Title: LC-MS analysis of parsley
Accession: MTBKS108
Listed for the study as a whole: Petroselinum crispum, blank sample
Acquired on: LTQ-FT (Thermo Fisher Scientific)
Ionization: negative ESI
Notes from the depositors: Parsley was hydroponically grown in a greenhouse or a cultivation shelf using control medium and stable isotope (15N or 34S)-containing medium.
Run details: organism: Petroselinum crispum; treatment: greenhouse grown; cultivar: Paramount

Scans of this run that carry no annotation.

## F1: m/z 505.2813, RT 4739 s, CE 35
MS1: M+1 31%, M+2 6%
[145.0426:6]
[285.3346:5]
[386.1021:2]
[413.2200:55]
[431.3962:100]
[459.3160:4]
[461.2650:10]
[484.7914:2]
[487.1832:4]

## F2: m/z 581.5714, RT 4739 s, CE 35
[218.9025:39]
[247.2931:13]
[280.9954:82]
[282.3102:29]
[293.8189:10]
[309.2260:16]
[314.0631:9]
[327.1793:14]
[331.1709:92]
[349.2290:12]
[381.0580:64]
[405.2053:9]
[410.2247:22]
[421.3726:24]
[429.3199:26]
[431.2255:30]
[435.3499:9]
[436.2737:22]
[465.0462:11]
[493.2953:29]
[497.2386:28]
[498.3233:15]
[501.3228:9]
[513.1601:17]
[519.4895:10]
[522.0690:10]
[523.5004:31]
[535.2135:68]
[537.3564:96]
[538.4052:30]
[543.1346:15]
[549.8784:20]
[551.3039:11]
[559.1084:30]
[563.3107:100]
[564.2059:24]

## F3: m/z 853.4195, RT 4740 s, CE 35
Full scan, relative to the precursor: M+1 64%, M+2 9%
[277.0486:10]
[318.0456:10]
[355.2144:11]
[406.0928:13]
[496.3013:10]
[497.5729:14]
[511.2752:11]
[522.3438:14]
[523.4721:8]
[606.7277:18]
[654.9498:13]
[696.5425:7]
[702.4473:8]
[732.3373:18]
[734.6198:20]
[736.4876:43]
[738.6705:25]
[740.1282:19]
[750.4484:7]
[752.2966:10]
[758.2688:7]
[764.1891:25]
[774.2143:32]
[777.3680:21]
[779.9640:15]
[792.3763:30]
[794.0362:18]
[794.6733:13]
[808.2426:100]
[809.0957:15]
[810.2038:31]
[818.4684:21]
[824.2827:26]
[826.5986:14]
[835.0772:7]
[836.1702:25]

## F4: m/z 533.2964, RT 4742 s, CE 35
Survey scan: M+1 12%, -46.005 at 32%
[191.1178:3]
[251.1924:39]
[252.9880:6]
[300.8201:2]
[441.2789:2]
[447.2218:2]
[457.0915:2]
[475.2535:2]
[487.0710:100]
[489.3683:5]
[497.1005:6]

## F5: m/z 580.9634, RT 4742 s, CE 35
[168.9548:30]
[190.8813:12]
[255.2240:13]
[269.1206:21]
[279.3384:28]
[280.9592:96]
[285.9698:20]
[299.0881:21]
[312.2664:15]
[319.0274:36]
[331.1381:100]
[367.3575:29]
[372.4367:12]
[381.0374:50]
[411.9829:18]
[421.1932:13]
[429.0023:22]
[431.1318:15]
[432.4101:25]
[441.3207:14]
[462.3713:14]
[489.4676:31]
[491.5170:20]
[493.4714:12]
[500.4311:25]
[505.1417:15]
[507.9847:17]
[512.1971:18]
[518.2851:18]
[519.8764:16]
[520.8753:41]
[537.1408:27]
[544.7316:29]
[561.1530:17]
[562.5173:28]
[563.5664:43]

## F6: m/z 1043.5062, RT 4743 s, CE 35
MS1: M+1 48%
[393.9374:17]
[402.9431:12]
[687.2051:18]
[868.9315:25]
[883.3064:15]
[920.8810:14]
[925.5215:33]
[927.4528:13]
[951.4874:57]
[965.5289:21]
[969.4214:38]
[971.8088:13]
[975.2726:17]
[983.3674:22]
[999.2791:52]
[1011.4329:22]
[1012.6665:67]
[1013.3735:91]
[1025.2036:100]

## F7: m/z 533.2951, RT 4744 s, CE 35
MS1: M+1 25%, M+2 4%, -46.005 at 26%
[251.2673:37]
[253.0468:7]
[448.1258:4]
[459.3014:4]
[469.2707:2]
[487.0878:100]
[489.0234:3]
[501.3350:3]
[515.4781:4]

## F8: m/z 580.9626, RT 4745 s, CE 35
[202.0997:8]
[269.0235:55]
[281.0415:78]
[281.9897:12]
[305.0435:11]
[319.0181:17]
[328.8651:10]
[331.0358:63]
[351.3965:12]
[359.0627:31]
[381.0252:63]
[414.4106:14]
[421.4584:29]
[435.4434:8]
[456.4827:10]
[471.3708:13]
[474.8616:16]
[479.3107:8]
[483.3970:12]
[493.4605:12]
[501.1039:17]
[507.4636:10]
[511.7534:13]
[512.4086:8]
[516.9341:10]
[519.2240:22]
[521.4433:18]
[523.2372:21]
[535.0629:75]
[537.0335:46]
[538.9375:31]
[539.6561:8]
[548.1612:22]
[561.4479:15]
[562.3889:76]
[563.4510:100]

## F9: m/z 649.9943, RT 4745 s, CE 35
[281.3363:11]
[319.9286:5]
[344.2185:11]
[353.3562:13]
[375.1859:13]
[385.1215:31]
[389.0378:12]
[394.2667:15]
[396.2050:5]
[410.2005:8]
[417.0369:12]
[419.1331:5]
[433.0089:22]
[467.5405:10]
[486.9891:9]
[509.3649:13]
[523.5024:14]
[563.2932:12]
[564.7696:13]
[577.1147:17]
[586.1594:6]
[588.0397:49]
[603.2903:49]
[604.2172:26]
[605.3184:100]
[606.2657:98]
[607.1585:9]
[611.9031:26]
[613.3324:10]
[629.5710:10]
[631.2438:63]
[632.1050:20]
[633.8604:22]

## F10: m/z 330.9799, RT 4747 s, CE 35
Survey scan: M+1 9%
[169.0502:3]
[181.0790:14]
[199.1624:3]
[241.2672:2]
[258.1668:3]
[260.2399:2]
[267.3075:3]
[268.3340:3]
[269.2097:5]
[283.1977:2]
[286.3417:3]
[289.1094:2]
[296.2601:2]
[313.3269:100]
[315.0367:3]

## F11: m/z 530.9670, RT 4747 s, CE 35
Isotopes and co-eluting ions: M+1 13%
[168.9666:8]
[218.9736:10]
[269.1180:25]
[272.2178:24]
[279.3182:9]
[281.1293:100]
[282.9729:9]
[285.2848:15]
[294.9575:9]
[331.1293:52]
[380.3024:19]
[381.0894:10]
[391.4467:11]
[399.2379:8]
[429.4114:19]
[431.1351:13]
[433.5258:15]
[435.2996:14]
[446.7497:32]
[455.1711:8]
[456.3574:21]
[470.3237:9]
[471.2590:35]
[472.0353:21]
[473.4201:57]
[484.0731:27]
[485.2951:40]
[486.6740:27]
[487.4069:17]
[488.1085:13]
[494.2596:41]
[495.2142:22]
[500.6586:10]
[511.0505:14]
[512.3823:61]
[513.4390:50]

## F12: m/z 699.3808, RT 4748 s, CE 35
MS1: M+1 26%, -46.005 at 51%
[211.0421:4]
[311.0631:2]
[321.1461:4]
[372.0888:3]
[419.2689:4]
[422.1024:3]
[426.5095:4]
[431.3916:4]
[445.3047:5]
[446.3678:2]
[449.6744:4]
[455.1570:3]
[460.8824:3]
[465.7881:4]
[467.2252:6]
[496.2797:3]
[505.0565:3]
[523.6439:3]
[539.1474:4]
[585.5956:4]
[592.9633:4]
[612.8397:3]
[613.9933:3]
[621.8541:6]
[633.0963:8]
[635.4283:5]
[638.6467:4]
[639.4155:17]
[653.1688:100]
[653.8571:3]
[655.4241:6]
[663.5659:4]
[680.8655:6]
[684.8100:3]
[689.6191:4]
[692.6317:2]

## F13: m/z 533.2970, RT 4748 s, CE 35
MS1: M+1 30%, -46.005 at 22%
[251.1955:23]
[252.3100:31]
[253.1220:4]
[254.1533:3]
[433.4305:6]
[440.2248:3]
[446.1091:3]
[456.1724:2]
[466.8542:3]
[487.0958:7]
[488.0688:100]
[489.9962:11]
[496.5370:5]
[497.3759:6]
[502.3047:9]
[506.5511:3]
[514.6259:5]
[516.3109:7]
[517.6198:4]

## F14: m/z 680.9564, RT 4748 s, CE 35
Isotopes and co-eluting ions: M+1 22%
[212.0233:21]
[244.2035:8]
[248.9230:6]
[281.0488:21]
[319.1474:4]
[323.0584:9]
[356.1833:13]
[369.1724:9]
[375.3123:13]
[381.0364:12]
[384.3029:5]
[406.2988:4]
[431.1998:22]
[434.3206:4]
[445.4730:7]
[448.1113:10]
[449.3439:9]
[452.1335:6]
[529.3049:4]
[545.1793:7]
[561.3266:9]
[590.3796:6]
[604.2952:12]
[625.4474:5]
[628.9439:7]
[633.9717:40]
[634.8661:9]
[636.1452:100]
[637.2916:50]
[644.6147:14]
[649.4224:6]
[660.3000:7]
[662.5211:32]
[663.4416:34]
[667.0069:5]
[670.3708:5]

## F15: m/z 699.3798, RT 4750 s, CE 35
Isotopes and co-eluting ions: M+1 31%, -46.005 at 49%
[397.2407:12]
[415.1821:3]
[465.4524:2]
[635.5820:4]
[653.2208:100]
[680.6036:2]

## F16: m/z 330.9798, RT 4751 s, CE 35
[118.9102:3]
[161.0268:3]
[181.0450:7]
[241.0144:2]
[259.0718:4]
[267.1906:2]
[269.1957:2]
[271.3152:2]
[284.9456:3]
[287.1946:3]
[288.2545:3]
[311.1728:4]
[312.1037:7]
[313.3215:100]

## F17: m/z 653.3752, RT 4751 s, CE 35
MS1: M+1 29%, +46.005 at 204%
[235.2529:7]
[287.2431:9]
[305.1231:4]
[361.1447:3]
[397.1721:100]
[415.3096:36]
[593.1284:2]
[607.1609:2]
[609.4012:3]
[617.1278:3]
[635.3227:2]

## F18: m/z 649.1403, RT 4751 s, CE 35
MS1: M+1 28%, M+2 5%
[229.1168:3]
[261.2021:5]
[298.8219:2]
[313.0973:4]
[353.2864:3]
[419.7960:2]
[420.6841:3]
[434.9586:6]
[474.4568:2]
[486.8413:7]
[503.3364:4]
[528.2496:2]
[545.4438:7]
[551.5139:2]
[553.2867:3]
[571.5953:10]
[576.7581:3]
[580.1079:7]
[582.9955:8]
[585.7169:2]
[587.2311:16]
[589.2730:4]
[591.6200:5]
[602.5122:8]
[603.3619:13]
[604.3504:19]
[604.9764:7]
[606.2070:100]
[617.7629:3]
[631.7270:15]
[632.5771:6]
[633.6353:6]

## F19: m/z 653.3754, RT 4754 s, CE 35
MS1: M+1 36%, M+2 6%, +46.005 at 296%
[235.0887:6]
[287.0847:6]
[305.2264:5]
[397.1479:100]
[415.1872:38]

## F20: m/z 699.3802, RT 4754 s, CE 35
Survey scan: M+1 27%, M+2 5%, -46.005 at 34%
[279.1404:2]
[346.7704:3]
[392.4240:2]
[397.2925:9]
[398.3860:6]
[467.5676:4]
[652.9288:5]
[654.1636:100]
[678.1585:3]
[684.1150:7]
[685.8211:4]

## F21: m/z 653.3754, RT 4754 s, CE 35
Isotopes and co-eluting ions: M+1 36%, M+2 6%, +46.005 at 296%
[235.1490:2]
[287.1117:7]
[288.0952:6]
[292.8828:3]
[305.1355:9]
[306.0266:5]
[361.3704:2]
[397.1596:100]
[398.2284:78]
[415.2407:41]
[416.2807:29]
[423.3349:4]
[530.8877:2]
[573.2838:2]
[608.1102:4]
[610.4230:4]
[618.2839:4]

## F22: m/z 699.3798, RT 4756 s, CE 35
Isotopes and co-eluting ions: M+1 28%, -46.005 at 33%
[249.2149:3]
[397.1564:17]
[398.3463:4]
[399.3739:2]
[449.0141:3]
[449.8685:5]
[461.5202:2]
[506.6973:3]
[551.6544:2]
[584.5809:3]
[636.1548:5]
[638.5323:3]
[639.3948:4]
[653.2221:53]
[654.1831:100]
[654.8046:3]
[655.6295:3]
[668.2970:2]
[681.6160:6]
[682.6584:7]
[683.8532:4]

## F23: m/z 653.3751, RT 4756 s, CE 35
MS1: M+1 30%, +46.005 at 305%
[235.1246:11]
[253.0509:4]
[255.1024:2]
[287.1410:5]
[288.2181:4]
[305.2365:8]
[306.2042:4]
[397.1896:100]
[398.1812:75]
[415.2783:32]
[416.2650:23]
[608.4142:3]
[636.3019:3]

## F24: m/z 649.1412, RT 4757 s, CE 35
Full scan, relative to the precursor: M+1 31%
[385.1439:2]
[389.3798:2]
[395.4308:4]
[458.4833:2]
[563.6620:4]
[587.4293:6]
[589.4160:6]
[605.2147:100]
[630.6694:5]
[631.3989:7]

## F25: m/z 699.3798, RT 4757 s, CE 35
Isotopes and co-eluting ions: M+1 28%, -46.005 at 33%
[249.1693:4]
[255.2572:2]
[301.3631:2]
[397.4786:5]
[398.2097:4]
[447.3757:7]
[449.0327:5]
[468.6579:4]
[486.3604:2]
[516.3279:2]
[599.5361:5]
[614.5527:6]
[617.2322:3]
[634.8712:3]
[641.4792:3]
[653.2031:3]
[655.0508:100]
[655.8699:5]
[656.8461:10]
[669.3481:4]
[673.7415:5]
[681.1797:12]
[682.3408:12]
[683.6955:13]
[684.5549:5]
[685.7264:12]
[692.6734:7]

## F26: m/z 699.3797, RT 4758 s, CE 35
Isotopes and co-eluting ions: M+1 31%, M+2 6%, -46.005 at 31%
[269.2161:6]
[281.2650:3]
[319.3115:2]
[388.4208:2]
[397.1346:3]
[398.2182:4]
[399.2328:7]
[406.2854:3]
[415.2294:2]
[427.3873:4]
[447.4504:9]
[556.7449:4]
[563.3480:2]
[605.3919:3]
[617.3184:2]
[635.1840:6]
[639.2449:3]
[641.2862:9]
[653.2341:15]
[654.3575:23]
[655.2501:100]
[681.0585:4]
[682.7786:14]
[684.7745:4]
[685.5858:12]
[697.7173:3]

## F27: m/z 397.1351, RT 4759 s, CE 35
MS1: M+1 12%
[113.1011:3]
[124.9860:10]
[130.9218:5]
[143.1360:16]
[161.0390:18]
[178.9610:18]
[181.1164:11]
[185.2262:3]
[199.0243:6]
[217.1856:19]
[219.1295:10]
[221.1706:15]
[230.8672:3]
[235.1608:100]
[245.1302:8]
[253.0904:6]
[262.9899:19]
[277.1871:21]
[286.9382:15]
[295.2186:4]
[298.7350:3]
[305.0786:30]
[310.8982:2]
[313.2218:3]
[323.1426:30]
[331.0055:2]
[337.2850:6]
[339.2323:3]
[351.3103:6]
[353.3330:36]
[361.2891:54]
[368.7886:3]
[377.0515:4]
[378.2036:4]
[379.2776:69]
[381.1536:3]

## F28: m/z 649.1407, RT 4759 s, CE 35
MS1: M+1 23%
[335.4116:3]
[564.7296:2]
[575.3899:3]
[588.7808:3]
[603.0413:7]
[605.2256:100]
[607.2827:3]
[631.4009:15]

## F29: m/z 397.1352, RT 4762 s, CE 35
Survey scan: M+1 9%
[113.0920:3]
[118.9668:5]
[124.9651:14]
[129.0079:3]
[130.8923:2]
[142.9610:21]
[149.0438:3]
[160.9558:26]
[167.0319:5]
[179.0796:15]
[184.9982:6]
[199.0752:4]
[217.1802:9]
[219.0836:5]
[221.1214:8]
[235.1586:100]
[240.9913:4]
[245.0833:6]
[249.2485:5]
[253.1851:3]
[259.2220:2]
[277.1318:29]
[286.1461:5]
[287.2191:14]
[305.1717:28]
[311.2151:4]
[313.1866:3]
[317.3423:3]
[323.1469:26]
[324.2811:4]
[325.2874:3]
[351.3951:4]
[353.4053:22]
[361.2514:47]
[379.2666:43]
[381.4164:3]

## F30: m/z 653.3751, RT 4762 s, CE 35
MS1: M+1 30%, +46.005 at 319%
[221.2193:2]
[234.9307:6]
[236.1991:6]
[257.2146:3]
[277.1740:2]
[305.2825:3]
[307.0807:4]
[309.2253:3]
[386.1237:2]
[397.0981:72]
[398.0825:90]
[399.1520:100]
[405.0724:3]
[415.1820:15]
[416.2417:30]
[417.3146:33]
[468.4472:4]
[577.3991:2]
[609.5899:8]
[619.4771:5]
[623.4283:6]
[627.8501:2]
[637.2322:8]
